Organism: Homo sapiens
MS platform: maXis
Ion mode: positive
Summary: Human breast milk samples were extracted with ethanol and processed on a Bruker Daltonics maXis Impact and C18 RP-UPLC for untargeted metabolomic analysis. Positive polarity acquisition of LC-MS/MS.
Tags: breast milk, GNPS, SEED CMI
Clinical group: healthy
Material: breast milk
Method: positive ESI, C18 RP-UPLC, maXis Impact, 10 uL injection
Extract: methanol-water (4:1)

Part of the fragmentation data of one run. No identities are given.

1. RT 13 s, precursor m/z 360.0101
85.030	10
97.031	15
143.002	10
144.023	10
152.026	15
158.996	9
161.027	15
171.000	24
173.029	21
182.032	49
189.006	13
191.037	100
200.044	38
201.006	19
201.045	9
219.017	21
237.034	9
242.054	10
243.020	13
261.032	60
262.035	12
263.060	46
272.066	55
279.039	66
281.069	22
321.050	46
332.082	9
353.094	14

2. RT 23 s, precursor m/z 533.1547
182.034	29
191.038	34
200.044	30
201.008	4
242.058	4
261.027	10
263.060	34
264.060	4
272.065	44
279.040	10
281.070	28
321.048	16
332.087	3
344.087	16
353.091	42
362.096	100
363.099	5
381.071	6

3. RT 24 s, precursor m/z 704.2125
145.049	5
163.060	13
325.113	5
353.092	5
362.097	32
365.105	100
366.109	7

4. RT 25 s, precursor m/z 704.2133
145.049	5
163.060	12
325.113	5
353.093	5
362.097	31
365.106	100
366.109	6

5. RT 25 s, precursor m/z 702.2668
127.039	4
145.049	14
163.060	50
164.065	3
272.065	8
281.071	6
325.113	21
326.116	3
343.122	7
353.093	15
362.097	100
363.099	5
365.106	11

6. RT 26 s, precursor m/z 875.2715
353.092	4
362.097	100
363.097	7
533.152	11
533.657	5

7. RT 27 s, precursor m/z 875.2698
353.087	5
362.096	100
363.099	10
533.156	11
533.656	6

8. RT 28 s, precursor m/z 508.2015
103.052	3
120.080	100
121.084	12
131.050	3
149.057	4
163.059	4
166.086	51
167.089	4
365.106	10

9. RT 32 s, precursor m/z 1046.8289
163.059	6
325.112	7
343.123	4
353.093	3
362.096	100
363.098	10
365.106	19
533.152	45
533.657	21
534.155	10

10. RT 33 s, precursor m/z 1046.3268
163.060	6
325.114	5
343.125	4
362.097	100
363.097	8
365.108	22
533.153	46
533.654	20
534.155	6
534.656	4

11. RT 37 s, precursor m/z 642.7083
127.034	6
145.048	5
168.074	4
191.036	5
194.048	4
202.112	4
240.975	4
259.112	3
263.067	7
272.066	13
279.038	4
281.069	14
298.068	4
321.046	3
323.076	6
332.088	3
333.081	4
344.082	8
353.095	22
362.099	100
362.155	4
363.099	9
381.072	8
445.100	4
450.118	3
480.130	4
483.096	7
488.158	5

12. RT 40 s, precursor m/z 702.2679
127.040	3
145.048	13
163.061	47
191.037	3
200.047	6
263.064	5
272.066	12
281.072	6
321.051	3
325.112	13
332.088	3
343.125	6
353.092	14
362.097	100
363.102	4
365.106	22
435.124	3

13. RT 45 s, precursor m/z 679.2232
174.978	6
234.985	5
261.042	5
305.015	7
329.036	9
334.993	6
337.107	14
342.790	5
353.098	8
353.964	6
356.950	5
361.916	5
365.106	100
366.109	25
366.168	7
374.704	6
380.990	5
385.066	6
391.132	5
393.050	6
405.061	6
456.845	5
509.018	5
603.145	5

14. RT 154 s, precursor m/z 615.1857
301.074	17
337.105	100
338.107	17
339.117	4

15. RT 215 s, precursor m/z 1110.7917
129.098	8
201.084	5
201.120	5
211.146	10
219.117	6
286.176	100
287.178	8
365.120	8
385.236	8
460.481	7
599.377	6
629.749	5
681.097	7
788.491	5
818.672	6
842.568	6
912.833	5
914.918	9
940.845	6
959.851	6
981.705	6
986.215	13
1010.221	6
1024.701	10
1039.010	5
1039.293	7
1062.190	6
1106.307	5

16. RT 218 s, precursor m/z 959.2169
143.116	4
183.150	23
184.153	5
189.124	8
211.144	27
212.149	3
286.177	100
287.179	20
385.244	5
729.351	4
858.399	7
858.912	4
859.399	3

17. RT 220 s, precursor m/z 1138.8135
135.060	5
183.148	7
211.144	8
233.090	5
286.177	100
287.178	15
288.191	4
293.193	6
385.250	4
386.240	4
775.927	5
791.675	4
831.474	4
844.152	4
902.163	6
1003.731	4
1009.771	11
1009.972	11
1013.969	4
1014.467	4
1037.995	5
1042.753	6
1048.611	4
1066.166	4
1067.755	7
1068.018	6
1074.551	11
1138.801	17

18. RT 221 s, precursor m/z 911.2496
86.098	5
120.080	11
129.105	4
183.149	32
189.120	8
191.119	5
201.087	6
211.144	25
219.117	6
233.164	22
234.166	5
240.128	4
261.158	12
262.167	3
286.177	100
287.178	14
332.196	5
385.240	6
461.244	4

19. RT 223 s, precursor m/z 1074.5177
183.149	11
189.125	8
211.144	17
212.151	4
286.176	100
287.177	14
288.182	4
315.133	3
385.247	3
774.675	3
896.054	3
940.099	7
940.164	3
979.136	6

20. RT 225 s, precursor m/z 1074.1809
183.150	25
184.156	5
199.067	3
211.143	9
286.176	100
287.175	13
288.180	6
385.246	7
845.382	5
868.383	4
902.066	4
902.408	6
902.765	4
936.805	3
939.762	3
940.076	3
940.780	6
941.099	3
962.077	3
979.150	8

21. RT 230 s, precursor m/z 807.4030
130.053	8
159.111	20
183.149	30
187.086	7
187.106	13
189.123	8
203.065	8
211.143	41
213.156	8
266.113	8
278.971	7
286.106	8
286.180	100
287.185	14
302.141	9
308.129	7
333.060	11
354.141	7
381.264	8
389.164	8
441.983	10
454.181	10
492.056	7
500.162	7
532.677	8
629.625	8
644.293	7
804.030	8

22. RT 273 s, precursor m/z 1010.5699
143.116	40
169.133	50
183.147	35
197.128	63
211.144	25
230.115	27
233.126	23
268.168	26
280.164	44
282.179	28
298.176	32
325.185	100
396.223	53
408.219	27
426.235	39
448.231	28
509.308	45
510.317	33
566.336	31
572.328	41
572.822	25
622.395	36
729.401	37
730.410	24
784.945	23
862.482	43
933.503	34
934.510	23

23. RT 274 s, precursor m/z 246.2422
106.091	11
124.082	7
127.036	7
143.010	6
178.094	6
179.010	5
181.053	7
185.931	6
194.941	5
202.219	8
207.048	6
217.076	9
228.233	43
229.237	16
246.240	100

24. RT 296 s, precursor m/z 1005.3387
101.070	18
110.072	13
183.148	29
197.129	16
198.124	20
211.144	36
226.118	100
227.120	14
245.129	14
323.169	12
324.174	11
327.168	15
339.200	13
354.181	14
367.230	13
396.222	11
436.254	12
452.285	16
453.245	15
459.224	12
493.280	12
511.291	23
583.320	12
598.300	15
624.371	13
697.365	22
862.477	14
946.544	12

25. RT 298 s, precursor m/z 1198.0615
115.088	15
120.081	14
136.075	19
183.148	39
211.143	44
217.132	15
226.118	100
226.153	18
257.125	22
261.126	16
268.165	14
309.161	24
323.172	31
327.169	23
422.240	20
436.252	41
437.262	17
487.268	18
566.327	22
598.298	21
624.365	16
687.385	39
687.883	22
688.383	16
697.371	17
905.495	16
1059.618	24
1143.647	17

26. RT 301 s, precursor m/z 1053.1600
115.085	24
129.100	14
136.075	12
183.149	57
198.123	26
211.144	40
217.135	14
226.118	100
226.156	14
245.128	17
282.179	12
309.151	13
323.171	22
327.167	18
339.204	15
340.187	13
342.185	17
354.175	17
410.242	18
436.256	26
437.257	12
440.245	12
453.245	18
470.248	18
598.305	14
624.371	27
697.371	13
862.465	13

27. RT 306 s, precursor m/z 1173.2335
110.070	43
120.079	19
129.103	47
136.078	44
183.150	53
185.130	21
198.127	18
211.143	40
226.119	100
227.118	18
228.130	25
268.161	15
276.130	22
282.183	17
323.175	36
327.168	32
342.193	21
396.226	25
436.256	45
440.247	18
448.228	23
453.241	17
484.791	18
507.226	27
598.296	23
753.447	15
862.488	16
1173.240	58

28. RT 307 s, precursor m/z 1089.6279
110.073	19
136.074	17
169.096	12
169.133	21
183.148	42
197.128	20
198.125	14
211.145	27
217.135	17
226.118	100
227.122	18
245.134	13
318.148	12
323.170	23
327.167	20
339.207	12
339.239	17
340.162	16
354.172	13
408.257	12
410.239	26
436.256	25
440.248	12
452.284	15
473.237	18
511.290	15
566.322	14
598.308	18

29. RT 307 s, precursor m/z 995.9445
115.086	17
169.095	15
183.150	45
197.128	17
198.123	19
200.138	13
211.144	43
212.141	21
217.133	23
226.118	100
226.154	14
227.118	14
233.123	14
309.158	16
323.172	20
324.227	13
340.194	14
354.178	18
367.232	15
421.279	15
436.257	26
453.247	21
507.223	23
511.283	17
578.298	14
598.307	23
624.372	20
862.487	14

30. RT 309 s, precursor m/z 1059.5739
129.102	23
136.074	20
169.132	40
183.148	63
198.124	41
203.122	20
211.145	67
226.117	100
226.159	25
227.124	28
252.106	16
257.130	17
282.184	19
323.174	36
324.230	19
327.167	20
339.203	16
354.176	22
356.193	19
410.238	25
422.236	21
436.254	45
452.286	16
453.236	29
507.228	22
512.302	16
549.339	16
624.373	19

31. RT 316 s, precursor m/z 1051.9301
115.087	23
136.075	32
169.135	36
183.147	37
198.124	32
211.144	54
212.150	17
217.135	18
226.118	100
245.129	25
257.124	16
261.125	23
310.209	17
323.172	17
324.231	16
327.165	27
339.202	22
354.176	19
367.233	18
410.231	16
422.239	21
436.256	39
511.283	22
578.309	22
598.301	20
624.381	19
729.405	18
862.491	16

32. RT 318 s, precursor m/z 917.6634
110.070	16
169.136	40
183.146	69
197.129	25
198.126	42
205.116	15
211.144	66
226.119	100
243.109	19
243.138	21
245.126	16
257.128	17
282.181	16
309.153	20
323.174	41
354.176	43
436.254	19
444.248	16
460.214	15
487.231	16
507.219	25
550.326	21
553.321	16
575.332	16
624.364	30
640.378	21
697.358	15
776.455	15

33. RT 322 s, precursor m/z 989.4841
159.089	19
183.149	34
197.127	20
198.122	28
211.146	62
212.102	15
226.119	100
239.111	16
240.097	15
318.139	14
323.173	32
396.220	18
420.231	16
436.256	20
437.269	17
439.260	14
444.241	14
452.282	14
478.295	14
507.226	18
511.287	19
572.324	14
598.304	21
624.368	15
640.375	29
744.767	18
789.119	15
850.979	16

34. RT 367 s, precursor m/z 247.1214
97.097	11
147.029	15
190.969	12
199.070	12
201.005	10
204.004	12
211.098	40
225.050	10
229.105	27
231.144	17
235.079	10
247.121	100

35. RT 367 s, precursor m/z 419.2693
178.965	3
211.101	9
212.097	4
229.112	28
247.121	39
248.124	8
265.132	100
265.240	3
266.134	16
267.152	4
283.142	16

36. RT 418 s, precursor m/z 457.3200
239.133	8
240.139	4
257.140	21
258.149	4
275.153	100
276.154	12
277.184	6
293.166	37
294.173	4

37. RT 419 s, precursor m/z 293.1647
133.101	3
165.014	3
174.134	4
190.094	3
194.094	4
202.878	3
213.113	4
239.131	7
240.132	7
245.106	3
249.110	4
257.078	3
257.140	22
258.140	5
259.180	3
268.157	3
274.138	4
275.102	4
275.153	100
276.152	12
277.162	4
277.190	5
277.233	4
291.148	3
293.166	34

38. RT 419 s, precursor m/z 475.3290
239.131	17
240.136	4
257.144	23
258.147	5
275.152	100
275.306	5
276.155	13
277.166	5
279.039	3
293.163	42
294.160	5
311.164	4

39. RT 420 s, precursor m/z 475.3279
90.975	5
174.981	4
205.057	4
239.128	9
257.141	20
261.025	4
271.103	4
275.151	100
276.159	12
277.156	4
293.164	32
294.162	6
311.173	7
376.121	3
377.298	4
395.284	3
473.342	5

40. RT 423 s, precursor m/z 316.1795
94.070	6
105.035	6
149.060	67
150.060	15
150.969	6
152.027	7
154.976	7
162.968	7
173.009	6
175.015	8
183.073	6
187.112	7
190.996	6
192.990	5
201.101	7
202.873	7
239.131	18
253.068	8
254.193	6
255.049	6
257.140	14
275.154	100
276.156	20
291.121	14
293.163	48
294.163	8
311.167	7
312.172	6

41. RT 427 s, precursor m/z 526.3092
86.099	5
98.983	5
116.069	4
123.115	4
125.136	4
163.024	6
167.840	5
179.180	4
184.073	100
185.080	4
187.167	6
221.036	4
230.845	5
265.260	6
287.185	4
293.967	4
312.019	4
321.362	4
340.964	4
341.306	43
342.310	7
354.302	6
367.019	4
384.475	6
445.193	4
450.268	4
465.234	14
495.248	4

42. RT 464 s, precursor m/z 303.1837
98.958	3
125.029	3
135.114	2
158.957	2
162.987	2
202.023	2
229.084	3
230.885	2
267.164	29
268.166	5
285.172	31
285.233	2
286.171	5
292.243	2
297.026	2
303.184	100

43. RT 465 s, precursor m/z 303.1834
81.071	6
91.904	4
153.091	5
173.922	5
177.054	4
203.149	4
206.799	4
217.134	6
220.884	4
224.038	4
225.844	6
233.099	4
241.106	5
243.028	4
257.231	4
260.135	4
267.165	28
268.160	7
279.134	4
285.136	4
285.175	48
286.179	5
287.166	6
294.788	5
303.185	100

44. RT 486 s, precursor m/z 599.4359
319.195	27
320.204	7
321.232	4
337.205	100
338.212	20
339.209	4
355.216	18

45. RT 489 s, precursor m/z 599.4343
115.960	4
164.007	3
225.044	4
229.049	3
231.951	5
254.067	5
284.995	3
319.192	34
319.277	4
320.715	4
335.183	5
337.205	100
338.209	25
339.167	3
339.280	3
355.217	25
356.222	4

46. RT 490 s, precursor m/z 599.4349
319.195	20
337.206	100
338.205	8
355.219	20
357.051	4
413.311	3
418.110	4

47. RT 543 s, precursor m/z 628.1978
167.059	8
223.065	52
224.065	12
225.048	23
226.043	9
227.037	10
267.002	10
281.052	16
283.046	8
285.012	37
286.012	20
299.061	83
300.065	19
303.021	14
304.017	4
341.019	11
343.017	4
355.072	100
355.134	4
356.069	27
357.071	17
359.029	39
361.031	8
371.104	24
372.102	4
373.083	12
431.091	4
445.118	5

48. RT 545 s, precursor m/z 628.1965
149.044	7
167.057	16
207.033	7
223.062	37
224.064	11
225.042	30
267.001	6
281.054	16
285.012	32
286.009	11
287.008	9
297.078	6
299.033	6
299.064	56
300.065	19
301.057	8
303.023	15
304.024	8
341.019	9
355.072	100
356.072	23
357.065	25
359.029	34
371.103	19
372.108	11
373.082	10
429.088	15
443.657	7

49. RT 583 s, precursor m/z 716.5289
97.104	7
117.088	5
117.961	5
121.100	5
137.138	5
151.143	5
163.151	5
165.154	5
169.198	8
184.072	19
186.083	7
239.234	14
240.240	5
264.269	16
282.286	5
313.273	5
319.266	5
339.331	6
419.269	5
478.305	6
518.492	6
519.491	5
575.503	100
576.508	34
577.516	31
599.513	5
603.481	5
714.589	5

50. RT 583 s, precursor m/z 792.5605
115.075	4
124.025	4
143.090	4
159.118	5
162.100	4
173.131	4
178.070	4
184.072	26
184.177	4
185.132	4
186.078	4
205.104	5
207.079	6
226.168	6
267.280	9
273.220	4
293.204	4
354.277	8
483.331	4
516.008	4
604.528	11
605.561	8
606.557	6
650.507	4
651.537	100
652.544	33
653.553	21
748.498	4

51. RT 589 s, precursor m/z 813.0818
89.051	7
115.074	12
117.095	13
118.095	6
125.000	6
156.094	7
175.133	27
184.073	100
185.073	6
186.073	5
215.168	10
233.175	10
313.198	15
331.212	7
387.236	6
447.292	17
505.331	22
558.419	6
558.453	5
561.366	9
563.376	18
565.369	6
621.429	10
622.427	11
673.522	8
679.472	15
737.503	11
796.532	5
